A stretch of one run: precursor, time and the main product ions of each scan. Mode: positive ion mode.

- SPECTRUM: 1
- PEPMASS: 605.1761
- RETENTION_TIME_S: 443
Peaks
• 228.1347=15.37
• 229.1214=19.26
• 246.1497=28.78
• 274.1445=32.69
• 293.1536=20.97
• 369.2060=15.61
• 431.2331=15.37
• 490.2375=16.83
• 537.3926=100.00
• 538.3956=36.11
• 539.4033=19.75
• 602.3652=26.59
• 603.3605=21.46
• 603.4464=86.08

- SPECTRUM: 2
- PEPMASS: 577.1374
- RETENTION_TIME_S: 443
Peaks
• 121.1284=38.26
• 168.9301=33.03
• 177.0920=34.79
• 224.9500=40.87
• 240.9572=100.00
• 241.9505=39.99
• 242.9582=60.01
• 247.1217=34.79
• 410.1502=37.40
• 411.1349=47.83
• 540.3592=59.13
• 540.8827=46.09
• 541.3596=34.79
• 575.3707=70.46

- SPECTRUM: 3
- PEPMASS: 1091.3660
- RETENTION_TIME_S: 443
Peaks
• 240.9579=15.44
• 242.9571=13.78
• 304.9213=5.05
• 353.8502=4.66
• 409.1437=18.64
• 410.1520=16.80
• 411.1445=13.11
• 412.1426=7.38
• 489.5691=5.63
• 577.3343=100.00
• 578.3309=24.27
• 579.3315=44.75
• 580.3311=15.25
• 581.3476=6.02

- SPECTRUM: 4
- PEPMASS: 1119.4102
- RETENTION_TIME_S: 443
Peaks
• 116.0570=5.78
• 155.0764=6.90
• 226.9424=5.67
• 242.1070=7.12
• 369.2213=5.67
• 392.6579=6.01
• 430.2294=6.90
• 471.1096=16.13
• 473.1042=6.12
• 537.3952=100.00
• 538.4020=62.84
• 540.3840=6.79
• 609.3004=6.34
• 1117.7963=8.34

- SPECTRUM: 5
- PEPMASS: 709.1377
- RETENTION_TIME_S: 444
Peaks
• 127.0947=46.46
• 159.0472=43.43
• 218.1631=58.59
• 237.0794=50.49
• 245.9717=42.43
• 248.7922=51.51
• 311.2618=43.43
• 390.7081=44.43
• 442.8121=48.49
• 489.5031=53.52
• 538.3988=100.00
• 637.4191=44.43
• 706.4818=54.54
• 706.9540=47.49

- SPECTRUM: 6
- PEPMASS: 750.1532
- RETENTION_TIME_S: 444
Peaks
• 333.0612=4.68
• 387.2060=7.31
• 447.1362=4.76
• 521.2162=4.16
• 631.4197=4.48
• 653.3162=4.12
• 654.3268=4.04
• 693.3443=22.33
• 694.3525=8.00
• 695.3494=15.87
• 709.3785=100.00
• 710.3835=50.24
• 711.3808=49.98
• 712.3846=20.51

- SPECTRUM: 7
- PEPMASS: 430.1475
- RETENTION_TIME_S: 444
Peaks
• 179.1399=46.32
• 278.9698=25.26
• 280.1845=38.94
• 311.2907=100.00
• 318.1608=90.52
• 325.3250=39.99
• 374.2127=38.94
• 375.3262=35.79
• 427.2531=27.37
• 427.3267=44.20
• 428.2698=30.52
• 428.3439=20.00

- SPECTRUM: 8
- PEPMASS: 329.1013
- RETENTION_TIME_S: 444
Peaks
• 106.0321=35.47
• 116.9345=100.00
• 134.9386=54.05
• 154.9646=42.75
• 157.0153=44.36
• 162.9333=65.33
• 170.9742=35.47
• 180.9454=50.00
• 185.9425=38.72
• 202.9653=35.47
• 216.9760=41.14
• 230.9927=45.97
• 234.9630=35.47
• 261.0311=51.61

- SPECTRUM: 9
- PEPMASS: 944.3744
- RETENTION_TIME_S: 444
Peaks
• 153.0110=6.02
• 226.9483=14.07
• 243.1544=5.78
• 295.7290=6.02
• 318.1678=15.65
• 344.9212=7.70
• 429.2630=7.70
• 430.2896=100.00
• 431.2913=40.31
• 432.2980=9.03
• 435.2711=8.18
• 537.3958=57.86
• 537.4801=6.14
• 538.3911=34.06

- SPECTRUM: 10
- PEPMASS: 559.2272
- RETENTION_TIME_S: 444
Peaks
• 136.1164=61.02
• 148.0759=69.49
• 158.1471=72.88
• 347.1727=66.09
• 360.9418=55.96
• 361.9749=71.21
• 395.7472=93.26
• 440.9577=78.01
• 473.3536=83.07
• 502.5783=64.42
• 544.3262=62.75
• 555.4619=100.00
• 555.8560=86.47
• 557.2551=62.75

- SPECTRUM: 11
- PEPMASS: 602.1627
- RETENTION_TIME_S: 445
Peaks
• 145.0664=45.36
• 159.1197=27.32
• 178.1234=29.91
• 186.0565=26.81
• 246.1499=42.77
• 247.1272=28.34
• 256.1313=25.78
• 274.1356=30.42
• 287.1368=26.29
• 317.0393=27.83
• 347.1351=27.32
• 366.2359=31.45
• 537.3887=94.34
• 538.4004=100.00

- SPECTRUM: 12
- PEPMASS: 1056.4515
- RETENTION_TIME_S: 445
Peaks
• 537.3935=100.00
• 538.3967=85.16
• 539.3962=34.18
• 540.3963=9.56

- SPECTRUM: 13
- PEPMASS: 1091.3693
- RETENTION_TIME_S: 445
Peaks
• 240.9588=41.70
• 242.9575=15.64
• 402.8382=9.45
• 403.2098=9.77
• 409.1408=32.08
• 411.1367=11.57
• 411.1582=13.20
• 412.1567=9.61
• 551.6782=9.28
• 577.3333=100.00
• 578.3373=39.89
• 579.3263=72.31
• 580.3351=19.21
• 581.3207=10.42

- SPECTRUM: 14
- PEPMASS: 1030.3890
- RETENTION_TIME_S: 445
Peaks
• 143.0860=11.14
• 202.1298=11.63
• 206.1020=11.88
• 243.9371=10.89
• 269.1156=10.89
• 290.1120=10.89
• 311.1804=11.39
• 350.2048=14.60
• 446.8114=12.62
• 514.3950=11.14
• 516.3274=100.00
• 517.3361=50.98
• 518.3550=11.14
• 539.3829=12.13

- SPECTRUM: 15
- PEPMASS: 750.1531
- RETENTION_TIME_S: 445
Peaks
• 387.2077=3.89
• 441.2911=6.07
• 631.4384=4.14
• 653.3190=5.09
• 654.3328=5.65
• 693.3506=22.99
• 694.3488=8.35
• 695.3463=10.03
• 696.3467=4.24
• 709.3793=100.00
• 710.3804=50.93
• 711.3765=57.28
• 712.3834=17.61
• 713.3781=4.56

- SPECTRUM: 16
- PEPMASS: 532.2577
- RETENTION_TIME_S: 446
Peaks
• 104.9979=27.95
• 119.0171=24.19
• 123.1209=33.33
• 143.0168=100.00
• 156.1362=23.66
• 216.9796=28.49
• 247.9980=26.88
• 277.1577=26.88
• 296.2221=27.95
• 369.1899=35.47
• 436.7841=26.34
• 475.2825=24.73
• 496.3023=30.64
• 515.4473=26.88

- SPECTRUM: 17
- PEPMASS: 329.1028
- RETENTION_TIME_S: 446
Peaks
• 116.9332=42.16
• 120.9202=44.12
• 134.9420=80.37
• 162.9375=100.00
• 164.9337=62.74
• 168.9840=50.00
• 180.9470=78.42
• 182.9456=49.02
• 194.9258=83.35
• 218.9748=45.09
• 220.9762=46.07
• 222.9907=45.09
• 230.9986=60.79
• 236.9717=75.49

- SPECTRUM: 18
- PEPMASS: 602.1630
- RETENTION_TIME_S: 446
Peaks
• 143.0872=15.83
• 148.0735=13.61
• 172.0899=13.06
• 187.1140=12.50
• 202.1297=12.22
• 246.1426=12.78
• 247.1463=12.22
• 251.1454=12.78
• 257.1197=12.50
• 407.2158=14.72
• 464.2396=12.78
• 482.3158=13.33
• 537.3929=100.00
• 538.3975=27.78

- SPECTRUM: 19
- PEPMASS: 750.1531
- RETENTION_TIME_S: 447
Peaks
• 331.1487=7.58
• 333.0597=4.58
• 441.2975=4.25
• 631.4254=4.44
• 653.3199=4.92
• 654.3255=3.51
• 693.3480=23.62
• 694.3460=6.47
• 695.3452=10.72
• 709.3792=100.00
• 710.3821=51.22
• 711.3780=49.80
• 712.3828=25.29
• 713.3934=3.55

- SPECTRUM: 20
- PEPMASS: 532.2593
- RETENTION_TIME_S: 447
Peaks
• 96.8808=23.16
• 105.0037=24.21
• 111.0454=27.37
• 123.1164=22.63
• 133.0341=23.68
• 143.0160=100.00
• 162.0300=24.21
• 163.1162=23.68
• 181.1081=25.27
• 234.9934=46.31
• 329.2459=28.96
• 369.1917=23.68
• 431.0460=23.68
• 516.4280=26.83

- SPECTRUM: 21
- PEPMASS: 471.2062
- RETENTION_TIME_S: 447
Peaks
• 133.0846=79.61
• 163.0806=66.63
• 165.8012=61.11
• 172.1211=64.79
• 209.0641=100.00
• 225.2211=61.11
• 323.7401=79.61
• 356.3587=88.86
• 359.7667=70.36
• 433.7029=53.70
• 435.0096=38.89
• 457.4077=44.43
• 469.3047=68.52
• 469.3607=83.29

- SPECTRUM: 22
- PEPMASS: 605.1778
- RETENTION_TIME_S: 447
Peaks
• 173.0624=12.19
• 305.1430=11.94
• 441.4174=12.19
• 502.8190=13.18
• 504.3822=12.44
• 518.3657=13.93
• 537.3936=100.00
• 538.4050=35.08
• 539.3869=25.37
• 543.4254=10.20
• 548.3312=10.94
• 602.4501=11.94
• 603.3867=18.16
• 603.4197=21.14

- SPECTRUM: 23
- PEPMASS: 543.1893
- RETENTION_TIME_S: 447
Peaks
• 128.0723=58.50
• 141.1498=45.29
• 160.9365=56.59
• 162.9414=44.34
• 164.9413=50.93
• 166.9282=49.05
• 174.9316=43.41
• 180.9360=57.57
• 234.9690=47.17
• 245.0155=45.29
• 250.0331=46.22
• 331.1157=50.93
• 332.1232=45.29
• 540.3880=100.00

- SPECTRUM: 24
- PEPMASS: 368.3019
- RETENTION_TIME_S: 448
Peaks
• 106.0648=28.58
• 121.0975=100.00
• 236.0105=23.21
• 258.0459=30.36
• 271.0682=44.64
• 310.3242=89.29
• 313.3291=66.07
• 324.3313=67.87
• 325.3033=28.58
• 337.2243=73.22
• 354.1863=69.67
• 366.2281=60.71

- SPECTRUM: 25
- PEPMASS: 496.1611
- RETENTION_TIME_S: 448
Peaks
• 112.0565=61.52
• 204.0782=78.86
• 235.8087=100.00
• 283.2744=80.76
• 318.0038=69.24
• 344.1194=57.71
• 347.1424=55.76
• 363.2216=69.24
• 456.4377=69.24
• 459.7476=53.86
• 494.2734=80.76
• 494.3841=57.71
• 494.4637=53.86
• 494.5699=53.86

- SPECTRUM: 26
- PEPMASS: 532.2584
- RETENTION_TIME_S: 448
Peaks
• 104.9994=13.29
• 106.9954=14.20
• 115.0204=24.77
• 133.0313=14.20
• 133.9493=16.92
• 143.0150=100.00
• 144.0135=13.29
• 144.0349=14.81
• 161.0221=24.48
• 162.9738=14.50
• 341.3117=17.82
• 463.2663=15.71
• 473.2710=14.20
• 496.8120=15.10

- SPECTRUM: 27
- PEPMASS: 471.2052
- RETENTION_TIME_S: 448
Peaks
• 101.0564=84.66
• 116.0532=83.12
• 124.0811=100.00
• 153.0010=64.63
• 157.1000=83.12
• 172.1293=72.36
• 174.0299=78.48
• 235.1337=64.63
• 306.1276=55.41
• 377.2215=58.47
• 387.3663=53.87
• 413.2747=55.41
• 462.0505=46.17
• 468.4599=49.26

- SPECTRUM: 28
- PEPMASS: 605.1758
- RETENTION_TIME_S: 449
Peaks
• 233.0053=11.27
• 248.1797=12.67
• 269.2134=10.80
• 275.1466=11.97
• 279.1978=10.57
• 345.1649=11.51
• 353.6920=10.80
• 400.6757=10.33
• 516.1340=11.51
• 537.3918=100.00
• 538.3935=25.34
• 539.3941=15.26
• 603.3967=18.31
• 603.4602=24.65

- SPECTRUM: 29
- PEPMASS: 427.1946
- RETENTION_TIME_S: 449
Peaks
• 135.1220=82.79
• 149.1360=74.16
• 181.0036=72.42
• 258.0138=48.29
• 311.3101=100.00
• 315.1071=67.26
• 360.9038=50.00
• 410.4272=50.00
• 424.4763=62.10

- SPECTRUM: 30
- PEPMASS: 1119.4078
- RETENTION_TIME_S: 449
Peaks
• 172.1119=10.94
• 173.1246=4.06
• 208.0753=4.15
• 249.0238=5.38
• 277.2072=5.83
• 436.0063=4.41
• 471.0977=13.68
• 473.1024=5.03
• 537.3931=100.00
• 537.4844=5.12
• 538.3926=36.99
• 539.3881=7.50
• 540.4091=6.45
• 603.3937=5.38

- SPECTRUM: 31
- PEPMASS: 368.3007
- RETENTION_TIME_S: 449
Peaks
• 125.0162=78.20
• 159.1121=23.63
• 164.2059=30.91
• 203.1410=61.83
• 220.0657=54.55
• 324.3196=100.00
• 339.0981=49.08

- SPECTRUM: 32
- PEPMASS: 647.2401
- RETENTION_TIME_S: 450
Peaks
• 130.1576=12.19
• 147.1172=81.97
• 148.1215=23.27
• 189.1627=23.00
• 235.0520=24.25
• 236.0580=13.58
• 291.1119=100.00
• 329.1616=17.73
• 347.1767=68.41
• 348.1802=19.95
• 385.2289=15.65
• 403.2391=19.40
• 441.2931=34.50
• 442.2910=12.33

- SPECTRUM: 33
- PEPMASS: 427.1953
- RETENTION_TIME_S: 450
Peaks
• 159.0747=72.24
• 171.9779=62.95
• 213.0953=68.52
• 215.1251=57.43
• 228.1973=79.62
• 273.1371=100.00
• 295.2128=100.00
• 298.3363=72.24
• 299.1103=88.86
• 311.2862=70.38
• 317.1496=96.29
• 371.0359=90.72
• 381.2493=37.05
• 387.2574=53.71

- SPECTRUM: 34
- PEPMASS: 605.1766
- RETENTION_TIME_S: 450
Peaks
• 107.0882=10.27
• 140.1304=7.34
• 167.0648=8.44
• 278.1364=9.54
• 297.2236=9.36
• 308.0046=8.07
• 366.1678=8.26
• 421.1581=7.89
• 453.0050=8.99
• 537.2686=7.71
• 537.3908=100.00
• 538.3951=25.68
• 539.3910=17.07
• 603.4207=11.93

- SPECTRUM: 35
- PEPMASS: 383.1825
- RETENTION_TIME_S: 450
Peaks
• 173.1282=80.39
• 177.0177=86.25
• 186.0893=76.45
• 247.1560=100.00
• 324.3390=35.30
• 325.1819=100.00
• 325.3291=76.45
• 381.2415=41.15

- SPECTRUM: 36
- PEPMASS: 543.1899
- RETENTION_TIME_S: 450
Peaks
• 114.0140=34.50
• 143.0123=33.11
• 154.0346=32.40
• 162.9335=70.41
• 164.9274=32.40
• 179.9517=38.04
• 220.9815=34.50
• 314.1476=33.11
• 321.8312=34.50
• 329.1116=59.86
• 372.2061=38.04
• 539.3835=43.65
• 540.3968=100.00
• 541.4108=54.93

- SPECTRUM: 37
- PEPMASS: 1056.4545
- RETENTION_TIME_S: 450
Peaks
• 537.3947=100.00
• 538.3982=94.73
• 539.3964=37.87
• 540.3975=8.48

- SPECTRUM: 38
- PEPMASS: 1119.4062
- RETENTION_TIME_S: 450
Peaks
• 116.0569=4.50
• 153.1318=4.61
• 172.1164=7.10
• 319.1874=4.90
• 342.6742=5.61
• 397.3212=4.90
• 471.1116=17.92
• 473.0990=4.71
• 537.3920=100.00
• 538.3991=36.23
• 539.3945=15.01
• 539.4366=7.31
• 540.3848=7.10
• 541.4471=6.30

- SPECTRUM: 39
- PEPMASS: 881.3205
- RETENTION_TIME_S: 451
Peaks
• 212.0970=38.92
• 223.0820=39.81
• 226.9460=56.61
• 256.1794=41.58
• 367.2693=47.77
• 371.3274=41.58
• 376.1639=41.58
• 427.3153=45.11
• 537.3929=100.00
• 538.3920=62.81
• 543.8580=41.58
• 848.3527=40.69
• 877.8445=46.00
• 878.7824=44.23

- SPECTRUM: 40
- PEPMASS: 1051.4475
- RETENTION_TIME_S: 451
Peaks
• 537.3965=100.00
• 538.3988=45.02
• 539.3957=10.31

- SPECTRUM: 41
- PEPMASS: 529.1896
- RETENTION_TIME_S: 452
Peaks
• 105.0026=33.77
• 109.0891=30.40
• 115.0178=33.77
• 133.0321=28.37
• 143.0162=100.00
• 161.0337=30.40
• 254.2177=25.00
• 301.2137=24.32
• 371.9797=27.69
• 397.2895=29.05
• 444.2914=25.68
• 470.3021=30.40
• 487.3826=26.35
• 512.3439=42.56

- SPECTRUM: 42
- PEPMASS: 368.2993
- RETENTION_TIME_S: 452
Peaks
• 96.9143=65.94
• 120.0945=93.22
• 159.0999=81.85
• 175.0215=100.00
• 184.0586=70.48
• 283.2884=68.18
• 328.8602=56.84
• 339.1941=75.01

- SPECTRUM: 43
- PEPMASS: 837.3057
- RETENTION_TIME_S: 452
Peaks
• 193.1407=74.57
• 219.1338=80.00
• 323.1179=78.21
• 351.1073=87.31
• 362.9492=80.00
• 371.1510=100.00
• 390.1494=72.74
• 430.9023=78.21
• 537.3989=80.00
• 561.3510=85.47
• 580.3044=78.21
• 767.4700=83.68
• 807.5973=87.31
• 835.5920=81.84

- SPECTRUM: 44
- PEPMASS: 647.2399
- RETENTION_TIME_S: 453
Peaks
• 147.1169=52.93
• 148.1197=15.74
• 235.0542=62.97
• 291.1161=90.64
• 292.1187=23.80
• 329.1638=17.40
• 347.0952=11.72
• 347.1758=100.00
• 348.1824=27.29
• 403.2406=19.05
• 423.2085=13.55
• 441.2905=81.27
• 442.2826=39.35
• 591.4003=28.93

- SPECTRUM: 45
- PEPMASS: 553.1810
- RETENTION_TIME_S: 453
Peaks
• 176.0712=30.37
• 179.1107=34.08
• 190.1267=38.53
• 259.1092=36.30
• 285.1408=28.15
• 322.1673=38.53
• 462.1247=32.59
• 463.1821=29.64
• 529.5468=28.15
• 550.3246=31.86
• 550.6298=100.00
• 551.3056=39.99
• 551.3535=30.37
• 551.6385=57.76

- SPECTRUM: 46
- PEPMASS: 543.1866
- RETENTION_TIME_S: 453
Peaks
• 135.0808=28.56
• 162.9325=28.03
• 164.9339=32.42
• 165.0235=30.76
• 172.9870=30.76
• 176.1161=31.86
• 180.9435=39.01
• 197.0606=31.32
• 222.9693=42.85
• 259.0291=39.55
• 261.0478=41.21
• 329.1061=64.31
• 540.3136=35.72
• 540.3901=100.00

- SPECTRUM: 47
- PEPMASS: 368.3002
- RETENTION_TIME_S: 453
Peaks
• 142.1640=100.00
• 150.1640=74.12
• 154.0693=98.28
• 173.0996=62.08
• 199.9629=60.36
• 216.1658=74.12
• 225.0784=58.60
• 227.1794=81.04
• 265.0213=55.16
• 285.2954=46.56
• 296.1269=56.88
• 300.2200=67.24
• 322.1387=48.28
• 324.3178=62.08

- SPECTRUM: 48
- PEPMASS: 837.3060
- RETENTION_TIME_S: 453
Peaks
• 131.0927=61.72
• 219.1520=65.44
• 235.0887=50.60
• 267.0845=100.00
• 285.1038=56.80
• 321.2570=46.92
• 329.1530=46.92
• 495.8336=56.80
• 537.3896=64.20
• 580.3529=49.36
• 640.9516=59.24
• 728.5110=48.16
• 755.3174=62.96
• 792.5391=56.80

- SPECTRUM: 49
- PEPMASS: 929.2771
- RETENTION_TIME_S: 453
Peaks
• 116.0546=22.20
• 154.8857=9.94
• 172.1143=29.81
• 193.8191=10.78
• 253.7961=9.72
• 305.1013=16.92
• 415.1887=100.00
• 416.1868=33.84
• 417.1914=22.41
• 418.0275=10.15
• 419.1636=9.94
• 537.3890=30.22
• 538.3956=14.16
• 926.6615=10.78

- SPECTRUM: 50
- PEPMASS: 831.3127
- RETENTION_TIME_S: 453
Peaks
• 140.1400=48.94
• 175.0717=51.02
• 179.9774=59.38
• 263.2681=47.92
• 267.0815=67.70
• 477.1947=48.94
• 497.0176=47.92
• 537.4030=62.48
• 598.4138=52.08
• 607.3524=94.78
• 719.4605=100.00
• 720.4731=60.40
• 775.5031=46.86
• 784.5748=47.92

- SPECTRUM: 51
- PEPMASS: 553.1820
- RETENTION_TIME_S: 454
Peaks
• 176.1082=31.88
• 181.0444=38.40
• 229.1487=36.96
• 256.2563=29.71
• 266.0496=33.33
• 298.3490=48.56
• 463.2851=31.88
• 465.7259=33.33
• 483.1611=29.71
• 487.4140=28.98
• 503.2849=31.88
• 550.6216=100.00
• 551.4102=42.75
• 551.6267=79.00

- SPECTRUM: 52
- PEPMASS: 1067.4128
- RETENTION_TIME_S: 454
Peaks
• 147.0826=16.53
• 219.0284=15.72
• 225.0785=15.72
• 352.8996=13.55
• 537.3915=36.04
• 538.3901=32.79
• 551.4158=27.37
• 552.4099=15.72
• 553.3651=100.00
• 554.3743=32.25
• 555.2477=17.61
• 555.3746=26.56
• 556.3705=35.77
• 594.5885=14.64

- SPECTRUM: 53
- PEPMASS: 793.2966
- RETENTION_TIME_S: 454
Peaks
• 101.0627=50.61
• 140.9257=48.24
• 215.0992=64.73
• 231.9683=44.73
• 276.0100=64.73
• 278.1634=64.73
• 279.0870=57.67
• 321.9924=64.73
• 457.1028=76.49
• 532.8406=48.24
• 534.9008=61.18
• 537.3862=100.00
• 637.1784=61.18
• 759.3052=45.91

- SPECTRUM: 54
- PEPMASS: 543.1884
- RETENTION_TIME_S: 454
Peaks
• 215.0029=40.19
• 218.9716=67.87
• 224.9949=61.62
• 273.0520=46.44
• 308.1972=41.06
• 330.1133=97.31
• 331.1084=59.81
• 356.2506=44.65
• 400.1753=44.65
• 415.1882=43.75
• 509.1915=41.06
• 540.3920=100.00
• 540.8507=72.31
• 541.4058=57.13

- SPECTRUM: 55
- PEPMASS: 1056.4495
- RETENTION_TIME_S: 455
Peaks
• 537.3958=100.00
• 538.3993=89.36
• 539.3956=37.35
• 540.3969=11.28

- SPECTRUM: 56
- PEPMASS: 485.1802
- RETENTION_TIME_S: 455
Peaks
• 167.1011=44.31
• 173.1206=35.44
• 191.0995=79.73
• 193.9079=32.91
• 213.7877=50.62
• 223.0437=36.71
• 305.9477=50.62
• 362.1766=36.71
• 385.1655=41.78
• 419.7997=31.64
• 430.2917=100.00
• 443.2523=50.62
• 482.2602=46.85
• 483.1699=37.98

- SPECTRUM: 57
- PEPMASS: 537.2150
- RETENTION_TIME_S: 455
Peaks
• 131.0879=17.37
• 213.0719=20.33
• 268.0035=17.37
• 322.3453=17.37
• 334.0778=18.69
• 334.2197=18.69
• 358.1945=20.33
• 369.2057=100.00
• 370.2068=37.69
• 371.9179=21.96
• 372.6975=19.01
• 456.3744=21.30
• 533.1624=19.01
• 535.3403=20.33

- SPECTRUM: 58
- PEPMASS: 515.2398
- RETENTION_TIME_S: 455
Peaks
• 105.0000=12.38
• 115.0214=36.77
• 116.0239=4.16
• 119.0168=4.35
• 133.0299=6.46
• 133.0526=2.93
• 143.0162=100.00
• 144.0182=7.15
• 145.0138=3.53
• 161.0266=8.40

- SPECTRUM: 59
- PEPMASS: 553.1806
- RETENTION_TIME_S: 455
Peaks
• 177.1076=39.45
• 204.1808=36.69
• 298.3337=23.85
• 313.1744=36.69
• 322.1595=24.77
• 333.1762=45.87
• 471.3597=28.44
• 483.8777=33.03
• 491.4461=33.03
• 515.3029=36.69
• 550.6198=46.78
• 551.3411=47.71
• 551.4046=49.54
• 551.6321=100.00

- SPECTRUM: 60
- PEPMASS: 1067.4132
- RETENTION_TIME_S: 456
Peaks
• 188.0273=8.40
• 289.0893=9.33
• 326.0975=7.84
• 466.0727=8.02
• 537.3904=27.05
• 546.2366=10.82
• 551.3994=20.15
• 553.3684=100.00
• 554.3630=44.97
• 555.3705=20.52
• 556.3765=7.65
• 558.3883=7.84
• 682.3934=8.58
• 961.5446=8.40

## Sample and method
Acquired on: maXis
Study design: Spectral library of NIH Natural Product Library compounds, each acquired as a single pure compound at 10 µM in methanol by LC-MS/MS. There is no biological comparison; the runs serve as reference spectra.
Sample: material: natural product library compound MLS001140583; run type: standard; method: Bruker maXis qTOF, positive ESI, C18 reversed phase LC-MS/MS
Dataset: NIH Natural Products Library
